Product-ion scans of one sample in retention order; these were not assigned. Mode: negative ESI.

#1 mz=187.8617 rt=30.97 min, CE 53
159.8795 <100>,
69.9885 <97>,
84.9642 <88>,
90.2616 <85>,
163.3425 <84>,
85.2076 <80>,
52.3408 <79>

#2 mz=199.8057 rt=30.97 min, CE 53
164.8380 <100>,
146.9105 <93>,
91.6305 <87>,
91.6414 <84>

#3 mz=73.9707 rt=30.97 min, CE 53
70.3013 <100>

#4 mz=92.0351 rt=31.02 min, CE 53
92.0352 <100>,
66.8647 <22>,
79.5416 <22>,
50.9781 <21>

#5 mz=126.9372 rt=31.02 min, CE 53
82.9465 <100>,
97.3908 <32>,
115.1442 <28>,
87.3206 <28>,
72.1850 <28>,
101.2533 <27>,
74.8218 <27>,
81.9255 <27>,
68.7104 <25>,
69.7421 <24>,
64.2818 <24>,
51.8760 <23>

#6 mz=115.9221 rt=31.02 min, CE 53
98.7359 <100>,
74.5411 <96>,
80.6998 <89>,
79.4800 <86>,
61.8572 <86>

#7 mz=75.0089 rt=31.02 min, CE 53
75.0091 <100>,
64.1286 <28>,
62.8995 <25>

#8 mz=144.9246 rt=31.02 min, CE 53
115.9218 <100>,
139.6087 <89>,
116.1765 <84>,
80.2555 <79>,
94.9361 <74>,
66.2098 <73>,
95.8214 <73>,
74.3917 <71>,
59.3332 <63>

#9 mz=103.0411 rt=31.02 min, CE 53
77.5433 <100>,
97.6120 <84>

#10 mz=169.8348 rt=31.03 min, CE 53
134.8670 <100>,
86.0318 <59>,
76.0449 <57>,
56.0315 <54>

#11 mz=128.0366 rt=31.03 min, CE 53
121.7056 <100>,
74.2487 <78>,
65.2861 <77>

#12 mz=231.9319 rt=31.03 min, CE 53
91.9759 <100>,
172.9933 <64>,
184.8726 <62>,
152.1247 <57>,
56.0766 <44>

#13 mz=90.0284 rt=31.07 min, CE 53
90.0286 <100>,
67.0252 <28>,
58.2823 <28>,
53.4669 <26>,
72.3785 <26>,
56.8552 <24>,
58.3026 <23>,
50.7593 <22>

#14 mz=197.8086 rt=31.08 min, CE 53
162.8407 <100>,
197.8088 <47>,
120.2171 <26>,
123.3461 <25>,
95.4975 <24>,
71.3304 <24>,
59.5630 <22>,
55.5376 <22>,
55.7393 <22>

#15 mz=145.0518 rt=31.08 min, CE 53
126.8283 <100>,
76.9788 <96>,
81.9871 <86>,
58.0217 <78>

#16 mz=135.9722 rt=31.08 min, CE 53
135.9725 <100>,
99.5653 <56>,
53.3020 <50>,
50.4225 <46>

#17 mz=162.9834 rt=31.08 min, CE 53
91.9747 <100>,
78.9768 <78>,
80.0922 <68>

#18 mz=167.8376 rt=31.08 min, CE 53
132.8698 <100>,
134.5242 <57>,
61.9923 <52>,
55.5048 <50>,
62.1573 <50>

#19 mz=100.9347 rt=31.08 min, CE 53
76.9966 <100>,
61.4104 <98>,
73.4743 <85>,
63.8103 <73>,
55.4041 <69>

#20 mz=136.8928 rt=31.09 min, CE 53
136.8927 <100>,
68.0438 <57>,
61.9258 <49>

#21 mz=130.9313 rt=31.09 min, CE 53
72.5055 <100>,
119.2712 <95>,
95.1563 <94>,
125.6507 <85>,
53.7682 <70>

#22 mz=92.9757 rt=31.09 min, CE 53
89.1193 <100>,
65.0142 <89>

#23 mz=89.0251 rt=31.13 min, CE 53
89.0250 <100>,
71.0139 <3>,
87.0092 <2>,
50.0013 <1>

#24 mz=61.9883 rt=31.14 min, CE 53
61.9883 <100>

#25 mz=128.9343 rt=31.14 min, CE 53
84.9437 <100>,
113.2970 <46>,
90.5919 <41>,
99.9602 <41>,
60.5706 <40>,
73.4452 <39>,
60.4219 <39>

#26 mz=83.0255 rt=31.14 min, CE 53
83.0258 <100>,
59.6396 <36>,
74.2872 <33>,
68.5603 <32>,
75.5336 <30>

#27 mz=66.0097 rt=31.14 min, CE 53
66.0097 <100>,
57.1740 <4>

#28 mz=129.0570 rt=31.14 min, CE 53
84.9438 <100>,
119.7181 <41>,
123.2648 <40>,
71.7190 <33>

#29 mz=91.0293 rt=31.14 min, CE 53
76.0349 <100>,
67.3360 <80>,
71.5930 <80>

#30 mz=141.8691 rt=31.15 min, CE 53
58.1327 <100>,
60.2932 <95>,
106.2243 <95>,
59.5275 <89>

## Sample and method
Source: Rattus norvegicus
Mass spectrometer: Thermo Q Exactive Orbitrap
Health: control (group housed)
Dose: 15 mg/kg/day
Time: 3 weeks treatment
Material: serum
Treatment: fluoxetine
Sample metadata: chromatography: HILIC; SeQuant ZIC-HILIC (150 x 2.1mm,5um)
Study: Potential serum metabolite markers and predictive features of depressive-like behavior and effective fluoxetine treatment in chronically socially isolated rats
